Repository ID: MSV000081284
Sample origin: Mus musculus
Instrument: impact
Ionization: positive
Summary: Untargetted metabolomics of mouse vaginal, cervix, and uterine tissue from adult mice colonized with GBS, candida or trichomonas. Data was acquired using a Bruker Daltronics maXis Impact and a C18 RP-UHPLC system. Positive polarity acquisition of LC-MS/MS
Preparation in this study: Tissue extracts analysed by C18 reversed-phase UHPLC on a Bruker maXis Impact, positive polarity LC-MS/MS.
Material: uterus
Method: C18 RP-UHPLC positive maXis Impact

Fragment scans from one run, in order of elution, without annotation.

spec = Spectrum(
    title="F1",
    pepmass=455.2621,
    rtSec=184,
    moz=[84.0789, 110.0711, 120.0798, 129.1013, 155.0702, 173.0757, 239.0896, 455.2619],
    i=[4.4, 2.5, 2.5, 4.3, 3.3, 2.7, 3.0, 100.0]
)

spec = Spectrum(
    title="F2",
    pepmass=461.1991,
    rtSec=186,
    moz=[84.0812, 129.1006, 139.1100, 459.1839, 461.1995],
    i=[0.9, 1.1, 0.9, 16.6, 100.0]
)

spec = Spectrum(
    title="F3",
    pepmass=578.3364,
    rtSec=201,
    moz=[86.0969, 120.0809, 129.1025, 136.0760, 147.1135, 244.1682, 493.2831, 578.3349],
    i=[4.6, 4.3, 9.5, 4.5, 3.5, 9.9, 6.6, 100.0]
)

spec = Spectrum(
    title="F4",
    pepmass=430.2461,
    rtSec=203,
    moz=[81.0710, 99.0442, 102.0914, 115.0394, 123.1174, 159.0650, 216.1240, 217.1274, 242.1396, 430.2471],
    i=[5.0, 5.0, 4.2, 17.2, 17.4, 29.8, 100.0, 13.3, 5.3, 11.4]
)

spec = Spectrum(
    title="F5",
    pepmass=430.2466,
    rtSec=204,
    moz=[99.0452, 102.0908, 115.0388, 123.1175, 159.0661, 176.0932, 202.1084, 216.1242, 217.1277, 430.2450],
    i=[4.1, 6.0, 11.8, 17.8, 33.5, 4.7, 4.3, 100.0, 11.3, 8.3]
)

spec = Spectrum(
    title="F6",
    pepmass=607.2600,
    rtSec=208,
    moz=[86.0954, 129.1027, 280.1307, 607.2642],
    i=[3.8, 13.6, 2.9, 100.0]
)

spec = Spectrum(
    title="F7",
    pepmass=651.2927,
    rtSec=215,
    moz=[120.0830, 129.1040, 312.1733, 649.2764, 651.2935],
    i=[3.1, 5.1, 2.7, 27.4, 100.0]
)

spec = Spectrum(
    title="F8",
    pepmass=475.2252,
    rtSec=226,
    moz=[102.0930, 123.1193, 128.1121, 129.1060, 173.1340, 202.1159, 403.2070, 404.2052, 473.2998, 475.2256],
    i=[17.0, 3.5, 4.5, 4.3, 3.5, 3.6, 24.5, 5.8, 6.2, 100.0]
)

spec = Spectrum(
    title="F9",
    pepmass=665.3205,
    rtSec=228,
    moz=[110.0712, 120.0840, 129.1052, 201.1247, 379.2500, 392.2614, 622.0530, 663.3020, 665.3184],
    i=[3.0, 3.6, 3.8, 2.5, 2.8, 3.2, 3.5, 8.0, 100.0]
)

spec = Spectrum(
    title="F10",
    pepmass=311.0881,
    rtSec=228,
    moz=[92.0523, 108.0472, 154.0646, 155.0726, 156.0153, 156.0807, 157.0836, 218.0289, 245.1099, 311.0888],
    i=[18.8, 33.7, 10.5, 6.5, 38.3, 100.0, 6.8, 8.6, 11.0, 20.1]
)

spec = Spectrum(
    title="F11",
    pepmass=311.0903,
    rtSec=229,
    moz=[92.0522, 108.0473, 154.0654, 155.0729, 156.0161, 156.0814, 173.0635, 218.0297, 245.1105, 311.0908],
    i=[19.4, 35.3, 9.0, 8.1, 40.6, 100.0, 6.9, 7.3, 11.2, 19.3]
)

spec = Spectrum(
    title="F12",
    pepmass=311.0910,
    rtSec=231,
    moz=[92.0526, 108.0478, 154.0659, 155.0734, 156.0163, 156.0816, 173.0638, 218.0296, 245.1111, 311.0911],
    i=[21.4, 35.2, 10.8, 8.2, 39.1, 100.0, 7.2, 7.9, 11.1, 17.0]
)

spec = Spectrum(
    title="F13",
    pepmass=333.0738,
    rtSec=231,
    moz=[79.0578, 92.0535, 108.0411, 156.0163, 156.0805, 157.0810, 230.0491, 232.0004, 311.0887, 333.0742],
    i=[3.3, 8.2, 6.9, 6.7, 11.5, 4.9, 3.6, 3.6, 3.9, 100.0]
)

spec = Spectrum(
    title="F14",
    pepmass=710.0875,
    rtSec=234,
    moz=[84.0482, 84.0847, 86.1001, 102.0587, 104.0568, 129.1073, 136.0810, 149.0799, 187.1503, 260.1165],
    i=[19.9, 29.0, 44.7, 21.7, 23.0, 100.0, 33.4, 22.1, 34.3, 46.1]
)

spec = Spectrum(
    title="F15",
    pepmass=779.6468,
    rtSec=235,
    moz=[84.0844, 86.1001, 104.0571, 129.1071, 136.0812, 149.0799, 187.1508, 260.1164, 661.4374, 725.9595],
    i=[29.8, 41.9, 29.4, 100.0, 35.1, 30.5, 44.8, 72.8, 28.8, 30.8]
)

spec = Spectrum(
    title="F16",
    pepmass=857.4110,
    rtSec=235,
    moz=[86.0999, 129.1072, 149.0800, 187.1512, 260.1164, 373.2041, 725.9598, 726.4628, 790.0125, 790.5145],
    i=[36.9, 79.6, 33.8, 49.0, 100.0, 38.0, 43.3, 33.8, 40.2, 42.0]
)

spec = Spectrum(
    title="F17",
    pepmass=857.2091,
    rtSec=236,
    moz=[86.0999, 104.0569, 129.1073, 149.0800, 187.1506, 215.1472, 260.1166, 373.2065, 725.9606, 790.0114],
    i=[41.8, 28.7, 80.4, 30.7, 46.3, 28.1, 100.0, 34.8, 33.7, 35.8]
)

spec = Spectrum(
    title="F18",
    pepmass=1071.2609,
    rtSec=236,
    moz=[104.0576, 129.1071, 149.0790, 187.1518, 215.1469, 260.1169, 344.1975, 373.2062, 520.2806, 1071.2617],
    i=[18.7, 29.9, 22.9, 23.2, 18.3, 100.0, 26.0, 44.6, 18.6, 24.6]
)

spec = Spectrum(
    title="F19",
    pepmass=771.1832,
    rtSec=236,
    moz=[86.0999, 102.0588, 104.0564, 129.1069, 136.0809, 149.0803, 187.1502, 260.1158, 373.2054, 668.9350],
    i=[40.7, 27.7, 35.1, 100.0, 26.7, 28.7, 42.4, 82.8, 26.9, 26.3]
)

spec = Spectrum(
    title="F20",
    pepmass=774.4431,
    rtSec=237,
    moz=[84.0845, 86.1005, 104.0571, 129.1073, 136.0811, 149.0801, 187.1516, 215.1477, 260.1163, 726.4616],
    i=[22.7, 32.3, 33.9, 100.0, 35.3, 29.1, 33.2, 23.3, 63.7, 22.3]
)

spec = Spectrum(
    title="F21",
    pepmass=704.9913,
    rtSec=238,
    moz=[84.0821, 86.0981, 104.0543, 110.0729, 120.0836, 129.1044, 136.0767, 186.1266, 187.1473, 260.1106],
    i=[41.8, 39.2, 21.3, 21.5, 24.2, 100.0, 31.6, 24.2, 26.9, 38.2]
)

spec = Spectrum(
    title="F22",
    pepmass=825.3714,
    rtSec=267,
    moz=[110.0674, 120.0813, 129.1005, 155.0710, 823.3371, 825.3735],
    i=[3.3, 3.0, 4.5, 2.7, 3.5, 100.0]
)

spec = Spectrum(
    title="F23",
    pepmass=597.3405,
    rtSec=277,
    moz=[155.0700, 184.0700, 595.3242, 597.3399],
    i=[5.7, 9.0, 12.1, 100.0]
)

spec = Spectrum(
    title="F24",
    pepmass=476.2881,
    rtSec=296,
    moz=[250.1775, 474.2745, 476.2890],
    i=[13.3, 5.8, 100.0]
)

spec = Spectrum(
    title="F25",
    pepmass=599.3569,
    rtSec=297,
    moz=[86.0960, 104.1071, 184.0720, 375.1999, 597.3497, 599.3576],
    i=[3.4, 2.7, 10.9, 3.1, 4.8, 100.0]
)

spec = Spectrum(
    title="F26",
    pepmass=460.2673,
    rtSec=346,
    moz=[107.0839, 119.0851, 120.0840, 129.0539, 135.0800, 184.0690, 375.1769, 458.2783],
    i=[12.2, 100.0, 7.0, 6.4, 55.4, 5.6, 6.2, 5.3]
)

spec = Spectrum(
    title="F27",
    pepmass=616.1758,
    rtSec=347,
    moz=[498.1566, 540.0026, 544.1480, 555.1679, 556.1702, 557.1632, 558.1682, 559.1619, 614.1831, 616.1743],
    i=[1.8, 1.1, 1.2, 2.2, 1.6, 32.5, 9.8, 1.9, 6.8, 100.0]
)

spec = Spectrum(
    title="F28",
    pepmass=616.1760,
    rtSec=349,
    moz=[184.0703, 544.1468, 555.1602, 557.1636, 558.1623, 559.1700, 601.1584, 614.1813, 616.1756],
    i=[2.5, 1.4, 2.6, 26.3, 10.3, 1.6, 1.4, 8.5, 100.0]
)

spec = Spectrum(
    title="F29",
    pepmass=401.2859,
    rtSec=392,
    moz=[184.0729, 337.1998, 339.2212, 341.1785, 357.2274, 359.1864, 401.2841],
    i=[5.4, 7.5, 3.8, 7.2, 5.0, 15.2, 100.0]
)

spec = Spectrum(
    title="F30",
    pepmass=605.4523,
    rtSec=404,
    moz=[107.0847, 119.0848, 131.0833, 145.0992, 169.0992, 239.1787, 303.2292, 477.3703, 587.4413, 605.4539],
    i=[16.1, 19.0, 17.7, 19.2, 14.6, 11.7, 20.2, 13.5, 11.9, 100.0]
)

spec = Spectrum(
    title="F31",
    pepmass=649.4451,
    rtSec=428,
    moz=[184.0711, 185.0729, 646.3986, 647.3907, 649.4450],
    i=[80.3, 4.9, 3.3, 2.6, 100.0]
)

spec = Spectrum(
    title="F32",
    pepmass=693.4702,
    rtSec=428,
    moz=[184.0708, 185.0744, 341.2996, 693.4693],
    i=[95.7, 5.5, 5.6, 100.0]
)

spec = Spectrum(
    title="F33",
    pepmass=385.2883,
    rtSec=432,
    moz=[131.0829, 157.1009, 169.0968, 198.9712, 264.2679, 324.3246, 369.2094, 385.2903],
    i=[3.6, 4.1, 4.1, 4.0, 3.8, 7.3, 3.7, 100.0]
)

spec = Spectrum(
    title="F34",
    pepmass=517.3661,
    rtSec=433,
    moz=[184.0723, 517.3696],
    i=[13.3, 100.0]
)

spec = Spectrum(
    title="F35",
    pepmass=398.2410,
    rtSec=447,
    moz=[124.9958, 184.0719, 264.2679, 319.1945, 331.2135, 337.1996, 339.2137, 396.2176, 398.2411],
    i=[3.5, 7.7, 3.0, 2.4, 3.9, 9.7, 3.5, 2.4, 100.0]
)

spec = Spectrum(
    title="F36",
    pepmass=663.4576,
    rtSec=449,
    moz=[184.0707, 663.4596],
    i=[12.1, 100.0]
)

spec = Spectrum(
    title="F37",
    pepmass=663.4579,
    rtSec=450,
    moz=[184.0717, 185.0739, 341.3051, 663.4592],
    i=[10.8, 1.2, 1.1, 100.0]
)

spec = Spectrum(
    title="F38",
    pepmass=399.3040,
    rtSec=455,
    moz=[107.0825, 145.0984, 175.0125, 184.0692, 255.9956, 311.2894, 312.2979, 337.2008, 351.2634, 399.3046],
    i=[1.8, 1.8, 2.6, 8.1, 1.6, 1.9, 1.4, 1.9, 2.4, 100.0]
)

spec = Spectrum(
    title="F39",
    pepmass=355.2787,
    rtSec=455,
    moz=[86.0949, 107.0836, 124.9966, 184.0709, 185.0732, 264.2644, 265.2670, 317.1751, 335.1825, 355.2778],
    i=[8.1, 5.2, 6.5, 33.9, 11.6, 14.3, 6.7, 9.7, 9.2, 100.0]
)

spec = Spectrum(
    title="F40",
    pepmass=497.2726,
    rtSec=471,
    moz=[184.0709, 198.9661, 264.2619, 322.3416, 340.3531, 362.2554, 371.2646, 441.2121, 494.5589, 497.2739],
    i=[19.0, 7.7, 10.2, 12.8, 8.5, 12.8, 17.6, 21.7, 12.8, 100.0]
)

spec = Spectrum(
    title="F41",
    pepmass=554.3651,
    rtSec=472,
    moz=[184.0708, 478.3194, 552.3948, 554.3668],
    i=[6.5, 3.4, 2.8, 100.0]
)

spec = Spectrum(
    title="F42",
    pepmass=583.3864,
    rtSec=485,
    moz=[117.0894, 184.0727, 389.2402, 447.2805, 583.3854],
    i=[1.4, 4.8, 1.2, 1.9, 100.0]
)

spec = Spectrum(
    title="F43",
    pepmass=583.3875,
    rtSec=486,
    moz=[184.0683, 313.2027, 331.2065, 580.8333, 583.3873],
    i=[2.4, 1.8, 1.7, 2.3, 100.0]
)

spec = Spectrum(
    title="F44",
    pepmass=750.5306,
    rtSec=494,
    moz=[184.0701, 185.0731, 361.2694, 362.2721, 385.2654, 570.5069, 609.5116, 694.5020, 704.4610, 747.4998],
    i=[100.0, 10.0, 36.6, 14.1, 8.2, 8.6, 8.4, 9.0, 8.2, 8.2]
)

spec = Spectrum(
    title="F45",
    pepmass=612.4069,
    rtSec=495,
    moz=[184.0673, 612.4063],
    i=[8.2, 100.0]
)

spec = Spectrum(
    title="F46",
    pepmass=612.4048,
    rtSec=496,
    moz=[117.0875, 184.0700, 612.4053],
    i=[1.7, 2.5, 100.0]
)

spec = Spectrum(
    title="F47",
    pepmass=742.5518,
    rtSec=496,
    moz=[146.9794, 184.0701, 535.4995, 601.5096, 602.5159, 603.5226, 681.4736, 682.4751, 740.5463, 742.5563],
    i=[7.6, 100.0, 6.2, 10.4, 5.2, 4.4, 12.1, 4.8, 7.5, 5.1]
)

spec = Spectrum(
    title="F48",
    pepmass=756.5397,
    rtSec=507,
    moz=[86.0953, 146.9789, 184.0699, 185.0726, 551.4933, 573.4761, 574.4810, 697.4689, 698.4730, 756.5396],
    i=[3.5, 24.5, 100.0, 3.7, 8.6, 10.2, 4.0, 13.0, 5.9, 19.2]
)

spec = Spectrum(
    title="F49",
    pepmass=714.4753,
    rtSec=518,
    moz=[184.0687, 185.0716, 575.4948, 576.4971, 711.4498, 714.4706],
    i=[100.0, 6.0, 10.1, 5.4, 4.2, 74.7]
)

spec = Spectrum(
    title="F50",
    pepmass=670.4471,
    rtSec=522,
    moz=[184.0692, 283.2569, 389.2477, 447.2836, 621.4124, 667.4146, 668.4111, 668.6077, 670.4461],
    i=[3.2, 1.2, 1.3, 1.2, 1.3, 1.9, 2.6, 1.2, 100.0]
)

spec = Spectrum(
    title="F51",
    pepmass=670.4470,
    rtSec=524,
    moz=[184.0705, 283.2559, 389.2454, 447.2788, 505.3170, 563.3669, 667.4122, 668.4135, 670.4460],
    i=[1.6, 1.0, 0.9, 0.9, 1.0, 1.0, 1.5, 1.1, 100.0]
)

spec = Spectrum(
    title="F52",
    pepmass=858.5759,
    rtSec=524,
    moz=[146.9791, 184.0694, 185.0718, 305.9737, 673.4931, 675.5233, 797.4902, 855.5534, 856.5625, 858.5791],
    i=[12.9, 100.0, 7.0, 3.8, 3.5, 3.6, 3.2, 4.1, 5.5, 12.7]
)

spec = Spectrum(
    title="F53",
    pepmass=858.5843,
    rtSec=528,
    moz=[146.9789, 184.0696, 185.0725, 305.9731, 672.4924, 673.5045, 675.5186, 855.5541, 856.5552, 858.5835],
    i=[10.2, 100.0, 6.1, 5.0, 4.4, 4.4, 5.3, 5.2, 8.2, 14.5]
)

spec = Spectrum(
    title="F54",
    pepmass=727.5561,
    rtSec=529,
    moz=[146.9785, 184.0693, 361.2655, 542.4826, 544.4975, 545.4984, 668.4880, 669.4915, 725.5414, 727.5623],
    i=[27.4, 100.0, 43.4, 21.7, 39.3, 14.4, 59.1, 21.8, 14.9, 34.1]
)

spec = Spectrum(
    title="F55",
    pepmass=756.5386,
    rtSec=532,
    moz=[146.9786, 184.0693, 185.0725, 551.4939, 573.4746, 697.4670, 698.4690, 756.5388],
    i=[15.0, 100.0, 3.4, 5.7, 6.8, 8.2, 3.9, 12.9]
)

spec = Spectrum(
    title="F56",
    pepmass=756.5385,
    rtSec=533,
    moz=[86.0948, 146.9786, 184.0691, 185.0719, 551.4936, 573.4747, 697.4656, 698.4681, 756.5373],
    i=[3.2, 19.2, 100.0, 3.2, 7.3, 7.9, 9.6, 3.8, 14.8]
)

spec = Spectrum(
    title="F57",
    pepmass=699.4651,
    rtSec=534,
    moz=[184.0697, 311.2871, 447.2823, 563.3658, 674.4313, 699.4632],
    i=[55.4, 2.6, 2.2, 2.0, 2.4, 100.0]
)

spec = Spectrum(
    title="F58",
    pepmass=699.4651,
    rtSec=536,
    moz=[157.1019, 184.0682, 313.1918, 339.2784, 364.2649, 621.4056, 664.4354, 699.4648],
    i=[1.8, 27.3, 1.1, 2.3, 1.2, 1.5, 1.4, 100.0]
)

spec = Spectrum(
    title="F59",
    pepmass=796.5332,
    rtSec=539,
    moz=[146.9784, 184.0688, 613.4705, 614.4734, 737.4602, 738.4628, 782.5522, 794.5253, 795.0245, 796.5330],
    i=[21.1, 100.0, 18.5, 7.1, 16.7, 7.6, 7.3, 23.8, 21.5, 18.8]
)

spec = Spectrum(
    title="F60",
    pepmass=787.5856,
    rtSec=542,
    moz=[146.9780, 184.0685, 185.0716, 186.0737, 725.4835, 783.5548, 784.5589],
    i=[7.0, 100.0, 12.8, 4.6, 3.4, 3.2, 10.0]
)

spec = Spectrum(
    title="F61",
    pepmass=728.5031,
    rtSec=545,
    moz=[86.0945, 146.9780, 184.0686, 523.4604, 524.4644, 545.4433, 546.4478, 669.4307, 670.4366, 728.4988],
    i=[6.7, 50.6, 100.0, 21.4, 7.6, 17.7, 8.8, 20.6, 10.3, 39.0]
)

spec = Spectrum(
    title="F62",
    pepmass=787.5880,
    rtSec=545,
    moz=[146.9776, 184.0686, 185.0718, 186.0728, 784.5577],
    i=[6.3, 100.0, 13.9, 4.2, 10.3]
)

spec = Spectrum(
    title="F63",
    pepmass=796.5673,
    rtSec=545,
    moz=[146.9777, 184.0686, 185.0706, 599.4868, 611.4516, 621.4722, 723.4764, 745.4590, 782.5496, 783.5532],
    i=[19.7, 100.0, 6.1, 5.0, 5.6, 7.6, 5.9, 4.7, 12.7, 5.0]
)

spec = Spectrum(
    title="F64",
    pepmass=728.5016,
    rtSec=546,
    moz=[86.0950, 146.9780, 184.0681, 523.4608, 524.4640, 545.4421, 546.4448, 669.4328, 670.4361, 728.4949],
    i=[7.6, 51.3, 100.0, 18.2, 6.6, 21.5, 6.9, 26.0, 11.4, 57.2]
)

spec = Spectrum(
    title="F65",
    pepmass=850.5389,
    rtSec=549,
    moz=[146.9776, 184.0683, 599.4915, 723.4778, 724.4837, 782.5471, 783.5538, 846.5585, 847.0603, 848.5575],
    i=[40.5, 61.7, 19.8, 35.4, 14.3, 100.0, 43.4, 22.2, 15.7, 13.3]
)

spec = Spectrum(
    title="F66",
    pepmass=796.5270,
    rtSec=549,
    moz=[146.9779, 184.0687, 185.0729, 599.4893, 611.4537, 621.4738, 735.4405, 782.5508, 783.5540, 794.5159],
    i=[21.7, 100.0, 7.2, 5.5, 11.8, 8.1, 9.2, 10.9, 5.6, 7.0]
)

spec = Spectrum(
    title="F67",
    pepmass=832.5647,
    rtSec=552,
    moz=[146.9776, 184.0683, 647.4857, 648.4913, 649.4998, 771.4751, 772.4783, 773.4913, 830.5479, 832.5627],
    i=[100.0, 91.1, 79.5, 34.9, 58.7, 67.1, 35.3, 52.0, 95.1, 78.6]
)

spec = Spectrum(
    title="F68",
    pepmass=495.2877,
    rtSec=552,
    moz=[494.4660, 494.5555, 495.2883, 495.5589],
    i=[1.8, 29.2, 100.0, 10.7]
)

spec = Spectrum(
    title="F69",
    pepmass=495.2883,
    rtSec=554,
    moz=[158.9595, 184.0616, 495.2885],
    i=[1.1, 1.5, 100.0]
)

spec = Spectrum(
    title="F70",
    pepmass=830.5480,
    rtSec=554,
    moz=[146.9778, 184.0683, 647.4856, 648.4909, 649.5002, 650.5058, 771.4762, 772.4786, 773.4902, 830.5482],
    i=[95.1, 53.7, 80.1, 36.8, 48.3, 18.9, 65.4, 35.9, 43.6, 100.0]
)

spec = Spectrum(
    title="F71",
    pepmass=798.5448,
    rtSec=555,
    moz=[86.0941, 146.9775, 184.0680, 185.0707, 599.4869, 621.4709, 745.4607, 782.5467, 796.5663, 798.5414],
    i=[4.6, 21.3, 100.0, 5.7, 5.6, 17.9, 13.0, 3.7, 3.6, 4.9]
)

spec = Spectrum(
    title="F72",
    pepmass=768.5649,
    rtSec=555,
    moz=[146.9772, 184.0678, 185.0721, 563.5264, 627.5244, 707.4792, 709.4982, 710.5003, 766.5515, 768.5686],
    i=[20.0, 100.0, 5.9, 6.2, 6.1, 11.0, 11.3, 6.0, 10.0, 12.7]
)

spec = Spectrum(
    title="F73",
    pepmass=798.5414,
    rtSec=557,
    moz=[86.0944, 146.9776, 184.0679, 185.0703, 599.4877, 621.4702, 745.4612, 780.5364, 796.5555, 798.5410],
    i=[4.6, 22.0, 100.0, 7.0, 5.5, 18.6, 10.5, 3.0, 4.2, 3.9]
)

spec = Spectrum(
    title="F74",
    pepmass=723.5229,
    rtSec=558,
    moz=[146.9783, 184.0679, 540.4611, 541.4667, 545.4412, 664.4540, 665.4540, 669.4302, 721.5714, 723.5198],
    i=[28.7, 100.0, 41.9, 18.6, 12.2, 34.3, 18.8, 14.8, 8.6, 17.9]
)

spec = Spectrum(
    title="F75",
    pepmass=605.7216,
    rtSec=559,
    moz=[104.1035, 184.0688, 602.4529, 603.4484, 605.7200],
    i=[10.4, 44.1, 8.9, 7.8, 100.0]
)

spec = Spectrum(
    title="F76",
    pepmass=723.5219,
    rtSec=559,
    moz=[86.0944, 146.9777, 184.0680, 540.4606, 541.4647, 545.4400, 664.4497, 665.4534, 669.4321, 723.5236],
    i=[6.9, 34.3, 100.0, 44.7, 11.8, 7.5, 27.1, 12.9, 9.9, 21.4]
)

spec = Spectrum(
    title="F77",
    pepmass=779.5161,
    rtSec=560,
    moz=[86.0947, 146.9775, 184.0681, 185.0710, 577.5054, 578.5077, 599.4861, 600.4888, 723.4753, 724.4791],
    i=[5.1, 35.1, 100.0, 4.0, 13.8, 3.7, 22.2, 6.6, 26.8, 7.8]
)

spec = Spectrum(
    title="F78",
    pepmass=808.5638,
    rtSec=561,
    moz=[146.9774, 184.0680, 185.0710, 621.4697, 622.4730, 625.5013, 746.4640, 749.4899, 805.5345, 808.5646],
    i=[16.2, 100.0, 5.3, 3.9, 6.0, 5.7, 4.9, 5.4, 6.1, 14.6]
)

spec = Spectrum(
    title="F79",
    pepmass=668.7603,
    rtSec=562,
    moz=[283.2526, 311.2876, 666.0688, 666.4043, 668.7606],
    i=[11.8, 9.4, 7.0, 6.0, 100.0]
)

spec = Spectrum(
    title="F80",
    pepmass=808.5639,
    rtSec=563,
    moz=[146.9774, 184.0679, 185.0710, 621.4684, 622.4728, 625.5000, 746.4628, 749.4905, 805.5348, 808.5637],
    i=[17.1, 100.0, 5.9, 4.0, 6.1, 6.0, 4.3, 6.0, 6.2, 16.1]
)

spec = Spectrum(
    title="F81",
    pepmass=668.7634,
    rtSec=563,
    moz=[184.0670, 283.2549, 311.2888, 335.2087, 668.7566],
    i=[5.7, 6.2, 6.1, 4.8, 100.0]
)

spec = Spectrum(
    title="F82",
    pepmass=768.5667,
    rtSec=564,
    moz=[86.0942, 146.9775, 184.0676, 563.5265, 627.5208, 707.4774, 709.4948, 710.4974, 756.5327, 768.5679],
    i=[7.2, 28.3, 100.0, 8.1, 9.3, 8.0, 27.0, 9.0, 7.7, 20.4]
)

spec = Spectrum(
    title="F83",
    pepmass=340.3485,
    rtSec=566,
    moz=[88.0732, 89.0765, 338.3318, 340.3485],
    i=[11.4, 2.1, 4.6, 100.0]
)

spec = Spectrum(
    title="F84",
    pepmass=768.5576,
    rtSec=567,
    moz=[86.0952, 146.9778, 184.0678, 563.5255, 627.5165, 709.4979, 710.5012, 756.5276, 766.5540, 768.5690],
    i=[9.7, 35.4, 100.0, 11.8, 12.6, 27.5, 12.6, 11.2, 10.5, 24.7]
)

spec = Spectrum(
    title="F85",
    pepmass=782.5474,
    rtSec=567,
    moz=[146.9774, 184.0679, 577.5043, 597.4701, 599.4855, 721.4596, 723.4745, 724.4777, 780.5312, 782.5472],
    i=[65.0, 100.0, 16.6, 13.2, 23.9, 14.3, 26.2, 12.3, 21.8, 50.1]
)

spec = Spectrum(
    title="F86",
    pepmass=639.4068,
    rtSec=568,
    moz=[639.4056, 639.6625, 639.7425],
    i=[100.0, 5.8, 98.5]
)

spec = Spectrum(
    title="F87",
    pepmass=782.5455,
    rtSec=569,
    moz=[146.9772, 184.0677, 577.5045, 597.4695, 599.4846, 721.4588, 723.4730, 724.4771, 780.5303, 782.5463],
    i=[78.4, 100.0, 16.7, 20.6, 25.4, 19.8, 29.4, 13.4, 30.5, 50.2]
)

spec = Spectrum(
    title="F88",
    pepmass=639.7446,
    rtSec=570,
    moz=[283.2572, 639.7411],
    i=[10.1, 100.0]
)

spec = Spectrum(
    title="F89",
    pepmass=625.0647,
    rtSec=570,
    moz=[539.9940, 558.0040, 622.0118, 623.0129, 625.0658],
    i=[7.7, 3.1, 100.0, 16.8, 20.5]
)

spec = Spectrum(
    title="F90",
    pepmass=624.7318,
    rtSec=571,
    moz=[393.9644, 477.9752, 539.9907, 558.0031, 622.0107, 623.0127, 624.7306],
    i=[3.3, 3.5, 9.4, 3.6, 100.0, 17.6, 31.7]
)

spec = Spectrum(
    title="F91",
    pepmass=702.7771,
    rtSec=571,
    moz=[184.0674, 185.0699, 702.7806],
    i=[100.0, 6.5, 16.7]
)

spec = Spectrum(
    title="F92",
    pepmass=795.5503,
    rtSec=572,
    moz=[146.9765, 184.0669, 733.4941, 749.4861, 780.5314, 781.5304, 782.5425, 792.5621, 793.5074, 794.0138],
    i=[30.6, 100.0, 7.5, 7.3, 10.5, 6.5, 10.5, 7.6, 9.4, 8.5]
)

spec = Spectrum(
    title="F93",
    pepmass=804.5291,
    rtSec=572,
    moz=[146.9769, 184.0674, 603.5188, 621.4661, 623.4841, 625.4987, 745.4572, 747.4695, 749.4868, 804.5281],
    i=[97.1, 100.0, 20.8, 33.7, 14.1, 34.1, 26.0, 14.6, 33.0, 35.4]
)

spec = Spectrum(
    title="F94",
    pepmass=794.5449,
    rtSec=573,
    moz=[86.0947, 146.9766, 184.0673, 721.4619, 733.4902, 780.5336, 781.5367, 782.5394, 783.5472, 792.5652],
    i=[5.8, 30.4, 100.0, 6.3, 11.2, 9.0, 6.5, 10.9, 6.3, 11.6]
)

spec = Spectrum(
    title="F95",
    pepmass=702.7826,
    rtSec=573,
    moz=[184.0672, 185.0722, 337.2634, 702.7762],
    i=[100.0, 4.9, 3.3, 19.7]
)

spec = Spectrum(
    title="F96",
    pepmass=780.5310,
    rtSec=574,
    moz=[146.9772, 184.0677, 575.4881, 597.4694, 598.4738, 599.4843, 721.4585, 722.4628, 723.4736, 780.5308],
    i=[100.0, 54.5, 22.7, 45.2, 18.1, 30.8, 46.4, 22.6, 36.3, 77.0]
)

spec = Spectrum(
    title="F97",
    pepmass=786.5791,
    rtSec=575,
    moz=[146.9769, 184.0677, 185.0706, 578.5061, 599.4842, 600.4883, 724.4759, 783.5491, 784.5549, 786.5783],
    i=[16.6, 100.0, 6.0, 4.4, 3.3, 7.0, 8.1, 13.9, 5.9, 5.7]
)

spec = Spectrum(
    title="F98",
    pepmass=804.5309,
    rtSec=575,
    moz=[146.9773, 184.0680, 603.5189, 621.4671, 623.4832, 625.4985, 745.4578, 747.4722, 749.4887, 804.5296],
    i=[100.0, 84.6, 18.6, 29.9, 24.8, 42.0, 26.0, 26.3, 43.3, 36.5]
)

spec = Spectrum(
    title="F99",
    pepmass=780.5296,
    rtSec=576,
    moz=[146.9769, 184.0674, 575.4868, 597.4687, 598.4711, 599.4823, 721.4573, 722.4604, 723.4722, 780.5289],
    i=[100.0, 51.6, 23.1, 47.5, 19.7, 26.3, 49.0, 21.9, 33.6, 78.1]
)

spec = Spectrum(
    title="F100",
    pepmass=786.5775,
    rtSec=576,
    moz=[146.9769, 184.0672, 185.0701, 578.5057, 599.4841, 600.4866, 724.4760, 783.5484, 784.5547, 786.5758],
    i=[17.3, 100.0, 5.9, 4.2, 4.0, 6.0, 7.1, 13.5, 6.5, 5.9]
)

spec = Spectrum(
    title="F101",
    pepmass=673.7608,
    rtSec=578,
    moz=[184.0656, 447.2477, 670.4684, 671.4711, 673.7609],
    i=[10.4, 3.2, 4.9, 13.9, 100.0]
)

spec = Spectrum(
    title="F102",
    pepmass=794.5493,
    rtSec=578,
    moz=[86.0953, 146.9767, 184.0670, 185.0706, 721.4571, 733.4888, 749.4849, 780.5235, 781.5354, 782.5464],
    i=[6.4, 36.2, 100.0, 7.3, 7.6, 8.1, 7.0, 10.4, 7.8, 10.6]
)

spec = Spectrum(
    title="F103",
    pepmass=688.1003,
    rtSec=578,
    moz=[184.0666, 226.9450, 250.2429, 688.1053],
    i=[86.4, 7.3, 10.7, 100.0]
)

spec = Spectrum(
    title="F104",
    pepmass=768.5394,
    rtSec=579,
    moz=[146.9776, 184.0672, 185.0702, 341.2945, 563.5234, 627.5157, 628.5190, 709.4938, 710.4971, 766.4877],
    i=[15.4, 100.0, 5.6, 10.1, 6.8, 27.4, 14.9, 14.8, 6.2, 5.4]
)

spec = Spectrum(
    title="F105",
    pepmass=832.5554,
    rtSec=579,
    moz=[146.9768, 184.0671, 647.4802, 649.4971, 771.4699, 772.4722, 773.4862, 774.4909, 830.5403, 832.5544],
    i=[50.5, 100.0, 31.9, 25.5, 20.6, 16.3, 24.1, 14.9, 37.5, 42.1]
)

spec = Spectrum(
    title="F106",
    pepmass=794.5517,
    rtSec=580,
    moz=[146.9771, 184.0666, 185.0693, 721.4548, 749.4877, 780.5304, 781.5309, 782.5402, 791.5353, 792.5545],
    i=[37.7, 100.0, 6.7, 7.3, 7.1, 13.2, 7.4, 8.7, 6.6, 7.8]
)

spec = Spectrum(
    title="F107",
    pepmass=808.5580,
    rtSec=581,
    moz=[146.9766, 184.0669, 603.5157, 623.4806, 625.4978, 747.4717, 749.4861, 750.4892, 806.5430, 808.5565],
    i=[100.0, 97.2, 18.4, 27.2, 34.1, 27.2, 32.4, 16.7, 36.6, 54.0]
)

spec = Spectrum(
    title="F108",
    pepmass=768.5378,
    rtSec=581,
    moz=[146.9765, 184.0669, 185.0705, 341.2931, 627.5160, 628.5183, 709.4960, 710.4956, 766.4918, 766.5508],
    i=[12.7, 100.0, 6.4, 9.9, 23.9, 10.7, 12.4, 5.9, 4.7, 5.8]
)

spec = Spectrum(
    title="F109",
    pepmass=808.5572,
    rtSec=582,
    moz=[146.9768, 184.0668, 603.5151, 623.4815, 625.4971, 747.4709, 749.4863, 750.4891, 806.5425, 808.5580],
    i=[100.0, 94.9, 17.8, 31.8, 33.8, 25.4, 33.9, 14.7, 47.8, 61.2]
)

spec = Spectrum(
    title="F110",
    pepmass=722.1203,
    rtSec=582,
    moz=[184.0671, 185.0682, 577.5040, 578.5080, 720.5563, 722.1243],
    i=[100.0, 4.3, 5.2, 4.6, 4.7, 41.7]
)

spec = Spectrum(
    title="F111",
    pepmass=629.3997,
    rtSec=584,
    moz=[628.1536, 628.3892, 628.7326, 629.0545, 629.3960, 629.7368],
    i=[8.8, 7.0, 4.6, 4.8, 80.9, 100.0]
)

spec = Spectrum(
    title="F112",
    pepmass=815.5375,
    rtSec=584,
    moz=[146.9773, 184.0669, 185.0694, 755.4754, 756.4769, 757.4915, 812.4938, 812.5906, 813.5923, 815.5375],
    i=[13.7, 100.0, 9.7, 11.2, 5.0, 7.0, 6.7, 8.3, 4.7, 45.1]
)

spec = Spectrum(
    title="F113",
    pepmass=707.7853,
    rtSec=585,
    moz=[124.9946, 146.9778, 184.0670, 185.0689, 528.4594, 652.4455, 707.7806],
    i=[4.8, 5.0, 100.0, 9.3, 7.9, 7.0, 65.3]
)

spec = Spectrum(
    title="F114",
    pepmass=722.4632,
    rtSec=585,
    moz=[86.0912, 184.0671, 185.0699, 363.2815, 578.5100, 720.5628, 722.4599],
    i=[3.6, 100.0, 8.9, 3.6, 4.3, 8.4, 43.2]
)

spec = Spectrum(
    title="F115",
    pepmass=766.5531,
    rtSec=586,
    moz=[146.9768, 184.0670, 185.0702, 341.2921, 563.5256, 627.5180, 628.5215, 709.4965, 710.5013, 766.5539],
    i=[7.2, 100.0, 6.5, 6.8, 4.4, 20.4, 9.1, 11.9, 4.6, 8.4]
)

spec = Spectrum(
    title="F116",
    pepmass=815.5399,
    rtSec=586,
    moz=[146.9764, 184.0672, 185.0706, 755.4768, 757.4929, 812.5018, 812.5908, 813.5970, 815.5373],
    i=[10.1, 100.0, 7.5, 10.7, 4.2, 7.0, 4.6, 4.0, 67.4]
)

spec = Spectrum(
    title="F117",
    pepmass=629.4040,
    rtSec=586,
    moz=[628.3749, 629.4022, 629.7349],
    i=[4.9, 100.0, 99.1]
)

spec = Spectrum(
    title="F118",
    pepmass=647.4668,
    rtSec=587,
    moz=[335.2084, 391.2316, 644.0760, 644.4117, 644.7445, 645.0760, 645.4189, 647.4670],
    i=[8.6, 4.1, 10.3, 16.0, 12.4, 6.7, 4.1, 100.0]
)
